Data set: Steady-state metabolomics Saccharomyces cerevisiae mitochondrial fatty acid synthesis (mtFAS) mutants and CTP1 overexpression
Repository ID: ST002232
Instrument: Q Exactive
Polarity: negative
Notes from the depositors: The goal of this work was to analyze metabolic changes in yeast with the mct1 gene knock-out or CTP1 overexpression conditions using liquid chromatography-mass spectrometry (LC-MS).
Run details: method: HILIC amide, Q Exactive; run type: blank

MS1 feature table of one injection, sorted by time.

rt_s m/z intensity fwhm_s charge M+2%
136 117.021 4.2e6 4 - -
136 95.025 4.0e6 2 - -
136 135.032 3.6e6 4 - -
136 97.005 3.4e6 2 - -
136 123.057 2.8e6 2 - -
136 104.026 2.4e6 2 - -
136 141.021 3.2e6 4 - -
136 135.068 2.8e6 2 - -
136 165.935 2.5e6 1 - -
136 141.924 2.1e6 1 - -
136 95.917 2.9e6 3 - -
137 82.041 3.0e6 1 - -
137 99.926 5.2e6 2 - -
137 115.921 4.7e6 7 - -
137 125.929 3.2e6 1 - -
137 141.924 2.1e6 1 - -
137 99.020 5.1e6 2 - -
138 148.063 3.3e6 1 - -
138 211.074 4.7e6 7 - -
138 131.041 3.0e6 7 - -
138 238.085 2.1e6 4 - -
138 216.854 5.0e6 1 - -
138 153.992 3.9e6 1 - -
139 118.927 3.1e6 6 - -
140 121.030 4.6e6 2 - -
140 93.021 3.6e6 3 - -
141 153.992 3.1e6 2 - -
141 94.005 2.9e6 3 - -
141 116.931 3.5e6 9 - -
141 114.934 5.9e6 6 - -
141 136.892 3.9e6 1 - -
141 107.038 2.9e6 2 - -
141 146.047 2.3e6 2 - -
141 121.030 5.1e6 2 - -
142 96.057 5.3e6 2 - -
142 108.057 3.6e6 3 - -
142 185.083 3.3e6 3 - -
142 81.046 3.2e6 2 - -
142 162.079 3.1e6 2 - -
142 134.073 3.0e6 3 - -
142 135.068 3.0e6 2 - -
142 212.094 2.9e6 2 - -
142 252.100 2.7e6 2 - -
142 173.083 3.8e6 3 - -
142 200.094 3.7e6 2 - -
142 158.073 2.2e6 3 - -
143 124.052 7.0e6 2 - -
143 105.046 6.7e6 3 1 -
143 150.068 5.3e6 3 - -
143 82.030 4.1e6 1 - -
143 121.041 4.0e6 3 - -
143 123.057 3.9e6 2 - -
143 95.025 3.9e6 2 - -
143 138.068 2.2e6 3 - -
144 162.068 4.9e6 3 - -
144 146.073 4.7e6 3 - -
144 189.078 4.3e6 3 - -
144 156.057 4.3e6 3 - -
144 135.057 3.1e6 3 - -
144 174.067 3.0e6 3 - -
144 201.078 2.8e6 3 - -
144 205.073 2.4e6 3 - -
144 203.094 2.4e6 3 - -
144 228.089 2.3e6 3 - -
144 178.062 2.3e6 2 - -
162 118.041 3.3e6 6 - -
165 91.030 5.7e6 15 - -
165 83.025 5.1e6 8 - -
165 118.041 4.1e6 2 - -
165 121.052 3.7e6 5 - -
170 83.025 6.7e6 4 - -
174 216.854 2.2e6 23 - -
176 131.037 7.1e6 2 - -
176 118.041 6.2e6 3 - -
176 91.030 6.2e6 3 - -
176 107.045 5.9e6 9 - -
176 121.052 5.6e6 11 - -
176 82.041 2.5e6 1 - -
176 82.030 2.5e6 2 - -
182 114.934 2.4e6 17 - -
182 117.929 5.1e6 18 - -
182 121.052 4.3e6 4 - -
185 136.892 2.7e6 1 - -
186 82.041 7.4e6 1 - -
186 82.030 7.0e6 2 - -
186 117.021 4.6e6 4 - -
186 137.941 4.4e6 2 - -
186 99.020 4.0e6 2 - -
186 97.005 2.1e6 7 - -
187 174.079 9.3e6 1 - -
187 110.036 7.4e6 3 - -
187 108.057 7.0e6 2 - -
187 135.068 6.6e6 2 - -
187 201.090 6.5e6 1 - -
187 106.038 5.4e6 1 - -
187 203.094 5.2e6 1 - -
187 81.046 5.1e6 2 - -
187 204.089 5.0e6 1 - -
187 160.063 4.9e6 2 - -
187 197.083 4.6e6 1 - -
187 134.060 4.5e6 2 - -
187 230.105 4.4e6 1 - -
187 181.052 4.3e6 2 - -
187 226.110 4.0e6 1 - -
187 214.110 3.9e6 1 - -
187 104.026 3.9e6 2 - -
187 176.094 3.4e6 1 - -
187 213.078 3.4e6 1 - -
187 222.079 3.3e6 2 - -
187 147.057 3.2e6 3 - -
187 253.121 3.2e6 2 - -
187 149.083 3.1e6 1 - -
187 131.041 3.0e6 3 - -
187 130.046 2.9e6 2 - -
187 176.058 2.8e6 2 - -
187 123.068 2.7e6 1 - -
187 280.131 2.6e6 1 - -
187 187.099 2.6e6 2 - -
187 110.073 2.5e6 2 - -
187 202.110 2.3e6 1 - -
187 179.058 2.3e6 2 - -
187 175.099 2.2e6 1 - -
187 151.099 2.2e6 2 - -
187 193.073 2.2e6 1 - -
187 122.073 2.1e6 2 - -
187 239.105 9.7e6 1 1 -
187 162.079 9.7e6 1 - -
187 188.094 9.5e6 1 - -
187 227.105 8.5e6 1 - -
187 148.063 7.9e6 1 - -
187 223.074 7.7e6 1 - -
187 187.074 7.0e6 1 - -
187 266.116 6.9e6 1 - -
187 224.094 6.9e6 1 - -
187 199.074 6.7e6 1 - -
187 264.100 6.6e6 1 - -
187 243.100 6.1e6 1 - -
187 241.084 6.0e6 1 - -
187 255.100 5.9e6 1 - -
187 238.085 5.7e6 1 - -
187 146.047 5.5e6 2 - -
187 251.105 5.2e6 1 - -
187 215.105 4.7e6 1 - -
187 253.084 4.7e6 1 - -
187 170.073 4.6e6 2 - -
187 278.116 4.6e6 1 - -
187 254.116 4.6e6 1 - -
187 279.111 4.5e6 1 - -
187 291.111 4.3e6 1 - -
187 293.127 4.2e6 1 - -
187 282.111 4.0e6 1 - -
187 305.127 4.0e6 1 - -
187 267.100 4.0e6 1 - -
187 240.100 3.8e6 1 - -
187 250.084 3.8e6 1 - -
187 226.085 3.7e6 1 - -
187 257.116 3.7e6 1 - -
187 249.089 3.5e6 2 - -
187 239.069 3.5e6 1 - -
187 174.042 3.5e6 1 - -
187 241.121 3.4e6 1 - -
187 235.074 3.4e6 2 - -
187 269.116 3.3e6 1 - -
187 173.058 3.2e6 1 - -
187 268.095 3.2e6 1 - -
187 227.069 3.2e6 2 - -
187 276.100 3.2e6 1 - -
187 215.069 3.2e6 1 - -
187 294.111 3.0e6 1 - -
187 265.084 2.9e6 1 - -
187 270.111 2.9e6 1 - -
187 268.131 2.9e6 2 - -
187 317.127 2.8e6 1 - -
187 108.040 2.8e6 3 - -
187 277.095 2.8e6 1 - -
187 308.126 2.8e6 1 - -
187 290.116 2.8e6 1 - -
187 265.121 2.8e6 2 - -
187 228.100 2.7e6 2 - -
187 209.058 2.6e6 1 - -
187 215.057 2.6e6 2 - -
187 280.095 2.5e6 2 - -
187 307.142 2.5e6 1 - -
187 271.095 2.5e6 2 - -
187 263.105 2.4e6 2 - -
187 94.005 2.4e6 1 - -
187 319.142 2.3e6 2 - -
187 281.115 2.3e6 1 - -
187 296.126 2.3e6 1 - -
187 217.084 2.3e6 1 - -
187 204.053 2.3e6 1 - -
187 262.084 2.2e6 2 - -
187 209.083 2.2e6 2 - -
187 309.121 2.2e6 1 - -
187 174.031 2.2e6 2 - -
187 238.074 2.2e6 2 - -
187 185.058 2.2e6 2 - -
187 231.100 2.2e6 1 - -
187 292.132 2.2e6 2 - -
187 332.137 2.2e6 2 - -
187 242.068 2.1e6 1 - -
189 106.045 2.8e6 9 - -
189 82.030 5.7e6 2 - -
189 266.116 5.3e6 1 - -
189 106.038 4.3e6 2 - -
189 267.100 3.7e6 1 - -
189 278.116 3.5e6 1 - -
189 257.116 3.2e6 1 - -
189 254.116 3.1e6 1 - -
189 305.127 3.0e6 1 - -
189 241.121 2.9e6 1 - -
189 269.116 2.9e6 1 - -
189 291.111 2.7e6 2 - -
189 294.111 2.6e6 1 - -
189 268.131 2.5e6 1 - -
189 280.131 2.5e6 1 - -
189 280.095 2.3e6 1 - -
189 292.132 2.2e6 1 - -
189 136.892 4.3e6 2 - -
189 240.100 2.9e6 1 - -
189 279.111 2.8e6 1 - -
189 130.046 2.4e6 4 - -
191 82.030 7.3e6 3 - -
191 94.005 3.6e6 2 - -
192 106.037 2.9e6 2 - -
192 106.037 2.2e6 2 - -
193 89.015 8.9e6 6 - -
193 138.068 7.3e6 2 - -
193 158.036 6.4e6 5 - -
193 159.031 6.0e6 6 - -
193 111.020 4.4e6 5 - -
193 97.041 4.3e6 2 - -
193 141.021 3.9e6 12 - -
193 79.030 3.7e6 5 - -
193 110.073 3.5e6 2 - -
193 144.021 3.1e6 6 - -
193 122.073 2.9e6 2 - -
193 94.030 2.8e6 2 - -
193 140.047 2.7e6 1 - -
193 153.992 2.3e6 2 - -
193 93.046 2.3e6 2 - -
193 164.058 2.2e6 3 - -
194 216.089 9.9e6 2 - -
194 214.074 9.9e6 2 1 -
194 108.057 9.8e6 2 - -
194 95.025 9.8e6 5 - -
194 162.079 9.7e6 2 - -
194 119.025 9.5e6 5 - -
194 169.052 9.3e6 2 - -
194 228.089 9.2e6 1 - -
194 188.094 9.1e6 1 - -
194 82.030 9.0e6 2 - -
194 211.074 8.9e6 1 - -
194 174.079 8.9e6 2 - -
194 196.063 8.8e6 2 - -
194 134.073 8.6e6 2 - -
194 201.078 8.6e6 2 - -
194 158.047 8.4e6 2 - -
194 188.058 8.1e6 2 - -
194 227.105 8.0e6 1 - -
194 135.068 7.9e6 1 - -
194 252.100 7.8e6 2 1 29
194 239.105 7.7e6 2 - -
194 142.041 7.7e6 5 - -
194 174.067 7.6e6 2 - -
194 155.037 7.5e6 6 - -
194 148.063 7.2e6 1 - -
194 158.073 7.1e6 2 - -
194 182.047 7.1e6 2 - -
194 191.058 7.1e6 2 - -
194 190.074 7.0e6 2 - -
194 81.046 6.9e6 2 - -
194 143.037 6.8e6 5 - -
194 205.073 6.6e6 2 - -
194 266.116 6.6e6 1 - -
194 164.047 6.5e6 2 - -
194 119.062 6.5e6 2 - -
194 199.063 6.5e6 2 - -
194 203.094 6.4e6 2 - -
194 164.083 6.3e6 1 - -
194 170.047 6.3e6 5 - -
194 115.030 6.3e6 5 - -
194 200.058 6.3e6 2 - -
194 204.089 6.1e6 1 - -
194 229.084 6.1e6 1 - -
194 176.083 5.9e6 2 - -
194 160.063 5.9e6 1 - -
194 243.100 5.9e6 2 - -
194 191.094 5.8e6 2 - -
194 241.084 5.8e6 1 - -
194 255.100 5.8e6 1 - -
194 224.094 5.7e6 2 - -
194 223.074 5.6e6 2 - -
194 230.105 5.6e6 2 - -
194 165.078 5.5e6 2 - -
194 150.031 5.5e6 2 - -
194 226.074 5.4e6 1 - -
194 172.052 5.4e6 2 - -
194 185.047 5.3e6 2 - -
194 199.074 5.3e6 2 - -
194 197.083 5.3e6 2 1 43
194 201.089 5.3e6 2 - -
194 251.105 5.2e6 2 - -
194 137.036 5.0e6 4 - -
194 242.105 5.0e6 2 - -
194 178.062 5.0e6 1 - -
194 125.036 5.0e6 2 - -
194 240.089 4.9e6 2 - -
194 267.100 4.7e6 1 - -
194 264.100 4.7e6 2 - -
194 257.116 4.7e6 1 - -
194 179.058 4.7e6 1 - -
194 218.105 4.6e6 2 - -
194 135.031 4.6e6 1 - -
194 166.062 4.5e6 3 - -
194 181.052 4.5e6 2 - -
194 176.047 4.4e6 2 - -
194 278.116 4.3e6 1 - -
194 215.094 4.3e6 2 - -
194 222.079 4.3e6 2 - -
194 176.094 4.2e6 1 - -
194 123.020 4.2e6 5 - -
194 146.047 4.2e6 2 - -
194 253.084 4.2e6 2 - -
194 149.083 4.2e6 2 - -
194 152.047 4.1e6 2 - -
194 117.046 4.1e6 2 - -
194 230.068 4.1e6 1 - -
194 190.062 4.1e6 2 - -
194 151.052 4.0e6 2 - -
194 227.069 4.0e6 1 - -
194 203.058 3.9e6 2 - -
194 212.058 3.9e6 2 - -
194 238.085 3.9e6 1 - -
194 94.041 3.9e6 2 - -
194 214.110 3.9e6 2 - -
194 176.058 3.9e6 1 - -
194 213.078 3.8e6 2 - -
194 187.099 3.8e6 1 - -
194 269.115 3.8e6 2 - -
194 151.063 3.8e6 3 - -
194 138.031 3.7e6 2 - -
194 119.037 3.6e6 2 - -
194 217.073 3.6e6 2 - -
194 135.020 3.6e6 3 - -
194 180.078 3.6e6 1 - -
194 162.031 3.6e6 2 - -
194 149.036 3.5e6 2 - -
194 123.068 3.5e6 1 - -
194 244.084 3.5e6 1 - -
194 197.058 3.5e6 1 - -
194 215.105 3.5e6 2 - -
194 282.111 3.5e6 1 - -
194 226.110 3.4e6 3 - -
194 129.046 3.4e6 2 - -
194 249.089 3.4e6 2 - -
194 305.127 3.3e6 1 - -
194 241.121 3.3e6 2 - -
194 193.073 3.3e6 2 - -
194 189.042 3.3e6 2 - -
194 232.084 3.2e6 1 - -
194 177.042 3.2e6 1 - -
194 253.121 3.2e6 2 - -
194 139.052 3.2e6 2 - -
194 268.095 3.2e6 1 - -
194 202.110 3.2e6 1 - -
194 280.095 3.2e6 1 - -
194 276.100 3.1e6 1 - -
194 250.084 3.1e6 1 - -
194 240.100 3.1e6 2 - -
194 215.069 3.1e6 1 - -
194 175.099 3.0e6 2 - -
194 218.068 3.0e6 2 - -
194 217.084 2.9e6 1 - -
194 235.074 2.9e6 1 - -
194 192.078 2.9e6 2 - -
194 94.005 2.8e6 1 - -
194 258.100 2.8e6 1 - -
194 208.063 2.8e6 2 - -
194 199.099 2.7e6 1 - -
194 110.025 2.7e6 3 - -
194 254.116 2.7e6 1 - -
194 219.089 2.7e6 2 - -
194 294.111 2.7e6 1 - -
194 281.115 2.6e6 1 - -
194 279.111 2.6e6 1 - -
194 293.127 2.6e6 2 - -
194 291.111 2.6e6 1 - -
194 165.042 2.5e6 1 - -
194 96.009 2.5e6 5 - -
194 236.094 2.5e6 1 - -
194 160.088 2.5e6 2 - -
194 265.120 2.5e6 2 - -
194 217.109 2.5e6 2 - -
194 226.085 2.5e6 2 - -
194 265.084 2.5e6 1 - -
194 280.131 2.4e6 2 - -
194 178.073 2.4e6 1 - -
194 137.047 2.4e6 2 - -
194 256.095 2.4e6 1 - -
